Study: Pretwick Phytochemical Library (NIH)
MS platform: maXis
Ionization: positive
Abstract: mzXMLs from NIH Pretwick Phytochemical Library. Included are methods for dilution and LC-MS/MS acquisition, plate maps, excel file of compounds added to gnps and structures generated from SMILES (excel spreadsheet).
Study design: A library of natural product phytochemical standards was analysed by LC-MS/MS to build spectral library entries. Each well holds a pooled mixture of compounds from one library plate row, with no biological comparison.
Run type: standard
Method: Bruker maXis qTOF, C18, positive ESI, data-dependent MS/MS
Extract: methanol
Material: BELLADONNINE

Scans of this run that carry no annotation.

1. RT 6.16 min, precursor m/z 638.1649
135.081[54%]
136.086[19%]
178.124[23%]
186.087[37%]
227.195[14%]
255.126[16%]
284.165[13%]
352.276[13%]
352.395[12%]
396.250[33%]
404.222[12%]
406.234[100%]
407.239[38%]
407.329[12%]
418.228[26%]
487.245[12%]
594.390[23%]
635.440[21%]

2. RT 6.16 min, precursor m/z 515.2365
95.088[15%]
115.022[38%]
117.015[9%]
133.031[21%]
134.034[13%]
142.938[13%]
143.016[100%]
144.017[26%]
145.020[12%]
167.000[18%]
177.094[15%]
184.979[8%]
320.968[12%]
357.137[13%]
371.150[24%]
387.155[11%]
512.847[12%]
513.217[15%]

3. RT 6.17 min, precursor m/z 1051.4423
537.393[100%]
538.397[38%]
539.395[13%]
540.392[3%]

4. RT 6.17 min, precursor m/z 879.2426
102.009[15%]
105.034[16%]
192.951[15%]
193.782[17%]
218.000[14%]
242.926[14%]
301.149[18%]
312.239[15%]
359.141[14%]
362.267[17%]
365.134[100%]
366.133[37%]
367.231[17%]
403.930[15%]
537.389[41%]
539.257[13%]
541.399[15%]
721.336[13%]

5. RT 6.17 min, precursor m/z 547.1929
145.121[72%]
182.038[75%]
192.059[56%]
210.126[52%]
260.987[69%]
292.910[56%]
350.910[54%]
373.163[39%]
384.150[56%]
393.214[52%]
418.214[100%]
438.203[39%]
455.184[43%]
459.355[44%]
479.831[46%]
514.927[97%]
545.300[51%]
545.407[59%]

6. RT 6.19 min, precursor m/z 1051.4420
537.392[100%]
538.397[39%]
539.391[13%]
540.384[3%]

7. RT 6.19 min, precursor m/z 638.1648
105.075[17%]
106.056[18%]
107.084[18%]
135.080[83%]
136.081[20%]
159.106[20%]
164.107[19%]
174.097[20%]
186.088[51%]
187.094[18%]
215.088[18%]
283.266[19%]
288.917[19%]
371.164[18%]
396.253[30%]
406.229[100%]
594.393[19%]
618.557[19%]

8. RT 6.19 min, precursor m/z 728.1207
105.069[21%]
119.054[18%]
135.047[20%]
135.080[100%]
136.086[23%]
227.126[19%]
289.892[23%]
305.011[18%]
309.129[17%]
369.186[17%]
372.175[17%]
400.181[17%]
413.165[22%]
422.187[24%]
442.186[18%]
577.260[47%]
578.268[25%]
590.089[18%]

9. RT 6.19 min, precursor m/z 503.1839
136.983[100%]
167.004[88%]
175.015[82%]
195.074[67%]
248.884[78%]
257.079[80%]
260.100[84%]
268.986[82%]
303.155[73%]
311.019[84%]
329.163[73%]
353.082[80%]
361.963[80%]
371.153[78%]
401.429[78%]
424.980[98%]
437.141[78%]
468.299[75%]

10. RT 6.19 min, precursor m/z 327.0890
138.956[83%]
148.102[19%]
160.934[63%]
164.948[74%]
164.966[30%]
167.076[76%]
174.917[100%]
181.061[78%]
182.944[68%]
185.022[50%]
186.224[78%]
188.963[76%]
230.942[78%]
245.009[83%]
275.154[48%]
284.328[52%]
295.138[28%]
314.151[78%]

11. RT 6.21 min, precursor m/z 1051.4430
537.393[100%]
538.396[30%]
539.394[11%]
540.396[3%]

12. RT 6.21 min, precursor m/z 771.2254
171.057[79%]
218.073[68%]
254.177[75%]
359.197[86%]
383.147[70%]
398.265[79%]
507.274[71%]
521.087[77%]
537.921[100%]
539.390[70%]
563.061[68%]
668.270[71%]
677.667[77%]
688.773[73%]
719.071[71%]
733.229[87%]
735.117[73%]
769.539[73%]

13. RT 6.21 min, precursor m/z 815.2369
133.082[29%]
213.163[27%]
226.955[26%]
263.937[26%]
287.144[31%]
297.231[24%]
357.148[24%]
371.167[54%]
399.179[31%]
439.153[31%]
445.138[31%]
483.172[23%]
511.203[30%]
518.437[24%]
537.396[100%]
538.397[71%]
539.392[34%]
749.301[28%]

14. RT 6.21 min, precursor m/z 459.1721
106.075[100%]
133.061[56%]
135.103[76%]
149.004[73%]
204.216[56%]
207.119[9%]
232.979[76%]
238.959[65%]
255.054[71%]
274.715[44%]
302.099[76%]
340.353[82%]
367.805[9%]
371.153[75%]
372.151[56%]
441.216[49%]

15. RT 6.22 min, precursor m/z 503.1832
127.993[56%]
132.988[67%]
192.018[73%]
218.985[62%]
233.080[73%]
240.929[86%]
270.166[100%]
292.001[65%]
323.011[58%]
343.146[58%]
362.755[58%]
367.990[74%]
371.141[71%]
381.113[67%]
483.303[59%]
488.198[59%]
500.789[73%]
501.172[70%]

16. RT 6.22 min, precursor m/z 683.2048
157.084[67%]
164.093[72%]
172.102[59%]
199.095[63%]
214.123[69%]
229.101[58%]
291.036[58%]
347.150[58%]
357.246[58%]
371.169[100%]
371.200[72%]
420.247[61%]
457.160[67%]
515.138[67%]
538.392[67%]
598.303[63%]
680.114[61%]
681.371[67%]

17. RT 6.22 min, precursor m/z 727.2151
107.047[34%]
123.941[32%]
135.079[100%]
135.097[30%]
214.120[31%]
260.129[32%]
265.109[44%]
301.179[33%]
307.143[34%]
331.174[44%]
332.160[32%]
347.172[32%]
371.173[66%]
372.158[44%]
391.171[32%]
501.814[37%]
531.689[32%]
577.275[34%]

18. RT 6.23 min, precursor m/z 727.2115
135.084[26%]
172.066[26%]
186.088[26%]
199.115[35%]
214.112[26%]
216.094[26%]
226.947[24%]
227.115[28%]
230.112[29%]
244.125[25%]
246.110[25%]
287.150[29%]
331.171[44%]
349.171[26%]
372.170[27%]
578.286[26%]
641.352[100%]
646.483[25%]

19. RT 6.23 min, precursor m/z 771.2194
155.071[58%]
159.046[60%]
185.017[54%]
213.108[54%]
258.950[53%]
371.168[100%]
371.195[62%]
375.196[74%]
431.199[50%]
537.403[70%]
540.385[58%]
547.068[55%]
616.867[66%]
645.344[51%]
667.644[53%]
694.894[67%]
732.929[55%]
767.537[53%]

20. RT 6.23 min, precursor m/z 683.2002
124.050[58%]
155.071[49%]
170.103[59%]
215.092[58%]
246.117[58%]
259.116[87%]
261.097[50%]
262.108[60%]
357.146[100%]
371.159[85%]
383.148[54%]
418.039[58%]
435.230[54%]
464.231[53%]
478.268[54%]
537.364[72%]
539.403[51%]
597.327[83%]

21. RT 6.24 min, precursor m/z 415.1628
136.047[100%]
147.079[69%]
163.106[76%]
195.078[91%]
206.070[89%]
288.144[76%]
297.279[73%]
301.142[36%]
311.273[93%]
329.135[53%]
339.690[11%]
350.265[67%]
371.147[62%]
372.157[69%]
383.047[71%]
390.165[80%]
410.005[47%]

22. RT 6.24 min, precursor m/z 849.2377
123.948[16%]
171.174[13%]
174.939[17%]
203.106[15%]
218.909[19%]
284.711[13%]
335.129[43%]
335.313[14%]
336.127[20%]
369.212[14%]
430.369[17%]
439.175[14%]
467.100[13%]
537.391[100%]
537.456[15%]
538.395[46%]
539.401[19%]
540.397[14%]

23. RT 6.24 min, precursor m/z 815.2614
301.138[4%]
369.207[3%]
537.394[100%]
538.398[38%]
539.399[10%]
540.399[4%]

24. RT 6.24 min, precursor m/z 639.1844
137.007[65%]
216.973[61%]
231.058[67%]
287.139[67%]
288.147[100%]
323.677[61%]
331.197[61%]
337.204[55%]
361.183[59%]
362.204[59%]
372.172[92%]
375.188[55%]
385.185[60%]
403.226[55%]
539.396[55%]
553.308[89%]
554.328[60%]
610.064[71%]

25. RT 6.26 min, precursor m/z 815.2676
301.140[4%]
537.394[100%]
538.397[40%]
539.397[10%]
540.399[3%]

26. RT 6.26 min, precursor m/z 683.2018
124.898[57%]
137.067[66%]
142.061[47%]
143.980[48%]
162.938[44%]
170.098[48%]
173.083[61%]
218.070[48%]
337.781[45%]
349.246[52%]
371.899[43%]
375.315[43%]
406.334[64%]
407.241[43%]
419.220[100%]
434.313[50%]
526.636[57%]
597.320[45%]

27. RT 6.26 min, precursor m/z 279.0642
117.921[3%]
120.848[2%]
121.030[19%]
122.031[4%]
122.160[3%]
149.023[100%]
150.028[14%]
151.035[2%]
212.015[2%]

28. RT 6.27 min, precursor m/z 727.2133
169.084[70%]
171.075[65%]
214.121[100%]
287.138[81%]
293.135[56%]
390.323[57%]
406.273[68%]
435.189[81%]
447.418[54%]
451.836[84%]
469.464[65%]
501.147[62%]
526.358[60%]
601.321[60%]
641.365[73%]
697.005[60%]
723.493[83%]
724.419[60%]

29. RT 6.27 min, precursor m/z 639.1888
172.074[36%]
184.099[37%]
187.010[37%]
199.091[74%]
215.083[40%]
232.088[35%]
243.120[41%]
269.107[37%]
271.142[54%]
301.137[56%]
315.184[48%]
361.191[56%]
445.282[38%]
513.261[48%]
513.273[51%]
553.297[100%]
592.976[38%]
614.324[38%]

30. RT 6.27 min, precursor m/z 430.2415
105.067[10%]
105.967[10%]
128.950[15%]
132.095[8%]
150.141[11%]
161.096[10%]
165.084[9%]
225.151[10%]
252.872[8%]
258.937[10%]
260.972[13%]
311.295[100%]
311.335[12%]
312.307[13%]
313.303[9%]
324.329[14%]
362.832[10%]
371.155[8%]

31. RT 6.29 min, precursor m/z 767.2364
105.072[3%]
135.080[50%]
136.081[5%]
143.028[2%]
164.109[2%]
176.108[3%]
384.249[8%]
394.315[2%]
396.253[100%]
397.255[40%]
398.260[5%]
535.355[5%]
537.402[3%]
548.357[3%]
616.402[2%]
749.497[2%]

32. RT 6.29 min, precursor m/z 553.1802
134.090[9%]
171.065[9%]
206.261[8%]
243.119[8%]
249.044[9%]
261.049[8%]
275.201[8%]
280.046[8%]
287.150[11%]
303.138[9%]
347.677[11%]
372.164[9%]
429.238[9%]
449.402[8%]
465.245[8%]
480.276[9%]
549.519[10%]
551.352[100%]

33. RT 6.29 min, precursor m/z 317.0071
126.915[37%]
126.952[54%]
128.990[52%]
144.960[100%]
156.091[14%]
158.888[28%]
163.984[33%]
180.971[46%]
198.975[27%]
213.132[42%]
216.983[32%]
217.093[38%]
217.987[43%]
234.997[38%]
235.093[9%]
253.014[54%]
261.135[35%]
271.096[45%]

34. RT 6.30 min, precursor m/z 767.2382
105.069[3%]
135.081[77%]
136.083[8%]
176.106[5%]
384.255[3%]
396.253[100%]
397.255[24%]
398.261[6%]
749.482[2%]

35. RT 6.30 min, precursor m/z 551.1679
111.054[48%]
135.079[100%]
165.107[34%]
170.885[36%]
179.120[41%]
199.098[74%]
228.204[34%]
234.940[38%]
259.123[31%]
271.161[36%]
308.882[31%]
377.102[44%]
380.072[38%]
387.997[36%]
393.446[31%]
426.228[33%]
465.238[59%]
465.320[45%]

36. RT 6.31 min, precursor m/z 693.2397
166.095[81%]
207.993[51%]
311.307[49%]
343.134[56%]
343.171[60%]
366.887[64%]
371.163[100%]
372.040[49%]
393.213[51%]
440.096[51%]
456.131[51%]
489.157[81%]
526.278[50%]
534.322[69%]
587.172[56%]
588.852[59%]
685.184[74%]
689.494[61%]

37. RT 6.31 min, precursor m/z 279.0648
99.052[9%]
108.091[10%]
121.030[12%]
126.946[9%]
129.069[10%]
133.038[9%]
138.090[10%]
147.874[6%]
149.023[100%]
150.023[9%]
151.179[3%]
217.130[9%]
234.114[12%]

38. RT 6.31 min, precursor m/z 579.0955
107.963[26%]
168.934[36%]
240.957[60%]
242.951[24%]
301.069[18%]
301.138[100%]
302.132[35%]
303.224[21%]
311.936[28%]
372.155[34%]
388.272[31%]
401.138[22%]
409.162[23%]
411.149[38%]
437.195[28%]
474.024[28%]
500.263[29%]
577.348[38%]

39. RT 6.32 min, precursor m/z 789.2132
107.971[39%]
135.083[31%]
175.133[43%]
178.124[40%]
203.063[31%]
224.936[31%]
292.906[31%]
327.933[36%]
371.166[36%]
471.099[34%]
497.760[37%]
525.439[42%]
537.394[34%]
539.320[87%]
539.399[32%]
555.872[35%]
557.334[100%]
638.385[31%]

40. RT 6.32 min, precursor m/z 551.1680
127.038[54%]
135.083[24%]
142.058[31%]
149.043[23%]
156.076[40%]
171.065[81%]
184.982[23%]
199.101[38%]
215.091[40%]
217.073[23%]
303.141[37%]
342.129[21%]
409.653[22%]
425.205[58%]
465.245[100%]
466.248[33%]
467.241[22%]
479.257[30%]

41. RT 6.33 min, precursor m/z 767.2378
105.075[5%]
135.080[62%]
136.084[9%]
204.145[9%]
252.166[5%]
371.169[9%]
374.147[6%]
384.250[10%]
385.258[11%]
396.250[100%]
397.134[5%]
397.254[35%]
398.261[11%]
399.274[6%]
478.145[6%]
538.389[6%]
632.094[6%]
749.492[9%]

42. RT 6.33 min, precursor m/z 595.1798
110.035[41%]
125.063[38%]
155.066[82%]
164.103[38%]
171.058[41%]
227.126[48%]
233.086[45%]
257.146[40%]
259.121[44%]
260.926[47%]
333.205[47%]
411.080[44%]
460.938[44%]
509.264[100%]
516.331[40%]
537.298[44%]
550.596[45%]
562.197[40%]

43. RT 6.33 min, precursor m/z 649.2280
186.911[67%]
276.946[67%]
291.120[83%]
297.114[88%]
354.254[62%]
371.153[88%]
372.159[90%]
404.877[65%]
481.272[67%]
533.301[62%]
548.679[62%]
574.624[72%]
583.157[65%]
602.428[73%]
624.805[100%]
632.459[83%]
637.776[63%]
642.182[85%]

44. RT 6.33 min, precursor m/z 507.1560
112.050[44%]
140.090[46%]
142.059[43%]
156.083[44%]
171.066[56%]
183.104[61%]
240.972[45%]
243.119[39%]
259.119[66%]
320.016[43%]
337.901[45%]
358.349[39%]
382.189[44%]
389.123[41%]
421.225[100%]
441.458[40%]
451.251[44%]
505.338[60%]

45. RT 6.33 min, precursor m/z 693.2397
129.989[86%]
215.091[82%]
258.895[100%]
265.103[61%]
267.910[82%]
308.882[80%]
345.195[78%]
371.166[98%]
373.154[92%]
401.174[65%]
411.286[57%]
516.132[92%]
525.293[61%]
537.404[59%]
550.466[73%]
606.063[69%]
663.601[65%]
675.057[69%]

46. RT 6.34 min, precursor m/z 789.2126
269.058[59%]
333.133[54%]
337.173[65%]
371.157[100%]
377.183[52%]
385.180[53%]
388.205[60%]
398.269[52%]
430.926[56%]
436.272[70%]
443.204[49%]
521.109[56%]
531.629[56%]
569.354[54%]
590.853[56%]
593.366[48%]
785.382[51%]
786.503[51%]

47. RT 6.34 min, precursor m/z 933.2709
141.964[9%]
158.973[8%]
251.178[8%]
285.109[8%]
332.958[7%]
341.272[9%]
345.346[10%]
371.161[14%]
398.940[8%]
415.239[7%]
418.286[8%]
419.177[18%]
421.194[9%]
421.224[7%]
521.800[7%]
537.391[100%]
537.510[9%]
538.393[30%]

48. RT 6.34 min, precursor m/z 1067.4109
245.988[22%]
313.182[23%]
314.204[30%]
344.892[26%]
460.793[26%]
503.152[23%]
506.985[29%]
526.475[25%]
537.377[24%]
541.398[24%]
553.280[24%]
553.369[100%]
554.371[68%]
555.376[29%]
719.337[32%]
720.335[24%]
842.067[25%]
884.974[23%]

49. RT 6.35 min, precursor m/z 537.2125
115.079[50%]
175.139[42%]
234.998[100%]
243.898[44%]
248.928[39%]
254.200[36%]
279.037[38%]
322.214[47%]
329.131[42%]
366.183[47%]
369.208[95%]
370.204[46%]
371.147[65%]
435.848[44%]
436.118[45%]
465.732[41%]
479.208[40%]
532.576[42%]

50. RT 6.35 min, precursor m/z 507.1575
115.077[28%]
127.034[34%]
142.058[47%]
155.067[45%]
157.077[26%]
170.087[27%]
171.063[55%]
243.118[32%]
274.122[28%]
337.130[30%]
382.203[28%]
401.181[37%]
406.827[34%]
421.215[100%]
422.230[27%]
435.235[32%]
456.467[26%]
505.331[48%]

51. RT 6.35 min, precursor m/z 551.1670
127.037[80%]
128.950[75%]
135.082[72%]
155.064[72%]
171.064[72%]
186.095[69%]
201.010[81%]
214.123[67%]
219.787[73%]
243.124[98%]
258.815[69%]
288.144[67%]
303.141[81%]
363.173[72%]
433.674[69%]
479.261[77%]
482.372[100%]
523.143[75%]

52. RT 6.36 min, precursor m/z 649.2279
105.069[74%]
204.979[49%]
226.949[57%]
291.233[43%]
371.158[58%]
372.158[55%]
373.163[42%]
388.166[57%]
434.839[42%]
482.262[57%]
537.383[100%]
538.402[51%]
563.822[65%]
583.100[55%]
585.010[42%]
604.404[52%]
630.395[62%]
639.245[57%]

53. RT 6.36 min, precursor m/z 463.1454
105.075[73%]
107.051[67%]
111.039[67%]
112.046[69%]
118.053[69%]
127.040[70%]
155.063[67%]
156.947[69%]
205.051[100%]
225.038[83%]
236.982[69%]
243.115[70%]
365.146[72%]
385.262[83%]
388.472[69%]
405.230[69%]
409.058[95%]
454.301[80%]

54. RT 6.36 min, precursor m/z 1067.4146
226.955[20%]
287.978[19%]
313.144[18%]
313.180[20%]
371.168[42%]
372.180[18%]
437.100[24%]
461.058[21%]
551.429[24%]
553.363[100%]
553.749[22%]
554.343[20%]
554.381[36%]
555.386[19%]
635.101[20%]
821.017[19%]
846.324[21%]
852.403[19%]

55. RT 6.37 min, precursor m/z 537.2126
133.091[51%]
138.966[37%]
144.011[37%]
144.959[48%]
155.080[40%]
169.198[43%]
179.987[40%]
186.061[44%]
216.983[81%]
226.093[45%]
278.329[38%]
369.207[100%]
385.167[66%]
386.176[39%]
406.353[44%]
449.942[40%]
475.750[43%]
535.349[41%]

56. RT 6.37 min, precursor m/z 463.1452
111.045[60%]
123.079[69%]
127.036[62%]
130.021[54%]
199.088[68%]
215.082[100%]
227.198[65%]
243.111[56%]
276.966[49%]
276.996[54%]
337.161[50%]
377.178[71%]
385.287[56%]
401.167[90%]
405.218[52%]
437.193[74%]
442.015[52%]
454.441[51%]

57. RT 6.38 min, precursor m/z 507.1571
142.061[56%]
142.995[69%]
150.014[63%]
171.059[67%]
186.082[58%]
186.110[85%]
209.192[56%]
215.091[74%]
245.093[58%]
245.186[65%]
246.090[61%]
261.119[57%]
314.794[57%]
359.144[60%]
359.763[68%]
381.214[57%]
421.235[100%]
505.334[64%]

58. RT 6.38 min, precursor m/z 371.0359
164.974[10%]
165.964[75%]
180.995[51%]
185.036[78%]
199.031[61%]
258.025[86%]
275.316[47%]
286.834[100%]
309.183[57%]
316.140[55%]
326.327[96%]

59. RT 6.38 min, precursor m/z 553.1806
105.073[13%]
133.094[15%]
155.105[11%]
159.039[11%]
177.108[11%]
199.789[12%]
243.109[12%]
287.151[13%]
315.186[14%]
349.048[12%]
371.227[14%]
385.989[11%]
425.227[12%]
479.268[11%]
482.253[12%]
521.709[11%]
551.106[14%]
551.357[100%]

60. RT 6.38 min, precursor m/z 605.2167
194.988[33%]
256.132[34%]
327.940[28%]
339.946[38%]
355.214[56%]
371.154[40%]
372.160[32%]
383.081[37%]
384.243[35%]
437.241[29%]
462.332[31%]
502.728[32%]
505.606[32%]
519.375[35%]
537.307[55%]
537.396[100%]
538.392[55%]
539.401[98%]

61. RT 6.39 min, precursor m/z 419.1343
125.014[100%]
131.877[31%]
135.080[71%]
142.819[52%]
149.021[71%]
151.108[58%]
157.049[73%]
171.064[56%]
211.007[74%]
221.051[79%]
226.952[55%]
234.992[52%]
276.106[77%]
293.145[60%]
297.292[61%]
333.173[77%]
339.916[39%]
398.702[56%]

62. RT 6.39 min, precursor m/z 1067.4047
143.817[17%]
181.949[17%]
234.175[18%]
288.170[22%]
311.985[20%]
317.178[18%]
341.217[16%]
371.150[19%]
372.171[15%]
463.973[16%]
477.880[16%]
553.377[100%]
554.366[19%]
554.452[15%]
555.386[24%]
605.803[15%]
780.087[16%]
802.756[16%]

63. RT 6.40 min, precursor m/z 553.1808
111.039[26%]
133.100[27%]
166.938[21%]
177.014[27%]
177.106[19%]
188.072[28%]
219.079[17%]
263.217[31%]
265.956[25%]
298.337[31%]
313.172[21%]
351.058[21%]
465.241[25%]
530.818[18%]
545.207[20%]
551.213[23%]
551.350[100%]
551.409[25%]

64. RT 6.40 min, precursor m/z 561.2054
107.967[43%]
136.083[55%]
140.960[71%]
227.036[72%]
243.860[51%]
262.894[65%]
272.027[49%]
273.941[57%]
296.260[100%]
336.063[62%]
371.158[68%]
381.894[34%]
393.211[71%]
422.015[40%]
444.424[52%]
511.702[49%]
530.460[54%]
544.083[46%]

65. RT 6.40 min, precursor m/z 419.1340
105.065[34%]
112.061[49%]
128.047[61%]
135.096[57%]
149.021[36%]
178.114[43%]
183.070[64%]
201.100[54%]
235.123[40%]
272.189[6%]
293.136[100%]
359.212[45%]
372.186[6%]
414.218[45%]

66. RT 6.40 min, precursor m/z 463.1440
127.031[94%]
181.016[67%]
196.110[76%]
199.088[74%]
207.027[82%]
217.031[94%]
220.918[100%]
228.027[85%]
229.840[70%]
286.322[67%]
302.140[56%]
370.817[56%]
385.291[65%]
399.123[69%]
401.162[61%]
419.186[65%]
420.165[85%]
421.684[57%]

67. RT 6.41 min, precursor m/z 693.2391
156.950[64%]
178.003[52%]
218.976[41%]
226.949[63%]
288.917[53%]
336.739[52%]
361.184[44%]
371.158[57%]
383.911[45%]
385.156[49%]
402.914[55%]
419.178[43%]
501.997[51%]
529.072[59%]
537.401[65%]
538.378[100%]
646.997[56%]
677.184[43%]

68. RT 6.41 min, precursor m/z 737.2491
158.971[38%]
197.979[53%]
296.281[57%]
306.874[45%]
357.908[37%]
371.161[100%]
387.147[43%]
388.115[42%]
388.244[71%]
537.407[51%]
571.037[42%]
591.284[41%]
603.254[42%]
645.773[37%]
649.465[41%]
709.310[42%]
735.464[37%]
735.526[39%]

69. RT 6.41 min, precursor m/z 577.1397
120.050[45%]
135.085[66%]
222.955[61%]
226.940[44%]
240.956[49%]
301.148[52%]
341.058[53%]
371.174[53%]
409.163[52%]
410.133[100%]
419.798[45%]
428.175[55%]
457.207[52%]
475.698[45%]
491.228[45%]
511.288[66%]
575.275[47%]
575.393[73%]

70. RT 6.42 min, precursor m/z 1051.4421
537.393[100%]
538.398[35%]
539.394[10%]
540.400[2%]

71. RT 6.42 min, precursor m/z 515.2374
95.912[16%]
105.002[28%]
106.007[9%]
111.117[11%]
112.848[11%]
115.020[17%]
133.018[13%]
133.036[20%]
134.037[10%]
143.016[100%]
161.031[26%]
162.035[9%]
218.132[10%]
276.997[10%]
311.287[9%]
478.951[13%]
509.041[9%]
513.455[9%]

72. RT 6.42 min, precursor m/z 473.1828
115.964[58%]
125.989[51%]
142.933[87%]
176.802[71%]
205.216[45%]
206.965[80%]
239.030[65%]
256.748[71%]
344.892[80%]
386.185[55%]
391.908[84%]
392.886[71%]
419.664[49%]
428.212[62%]
453.385[64%]
457.178[45%]
468.813[51%]
470.771[100%]

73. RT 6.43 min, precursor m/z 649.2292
155.066[83%]
164.106[67%]
216.978[59%]
236.055[95%]
288.914[67%]
365.152[81%]
369.175[66%]
370.296[53%]
371.175[72%]
420.684[81%]
439.133[69%]
449.136[100%]
499.575[69%]
508.542[57%]
593.367[69%]
629.311[74%]
645.384[59%]
647.462[88%]

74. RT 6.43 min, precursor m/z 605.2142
172.923[36%]
207.199[33%]
211.198[29%]
316.038[38%]
325.276[50%]
329.146[44%]
410.230[34%]
411.678[51%]
435.097[26%]
439.129[27%]
533.256[36%]
537.267[39%]
537.385[100%]
538.399[27%]
560.693[35%]
603.225[27%]
603.323[32%]
603.421[29%]
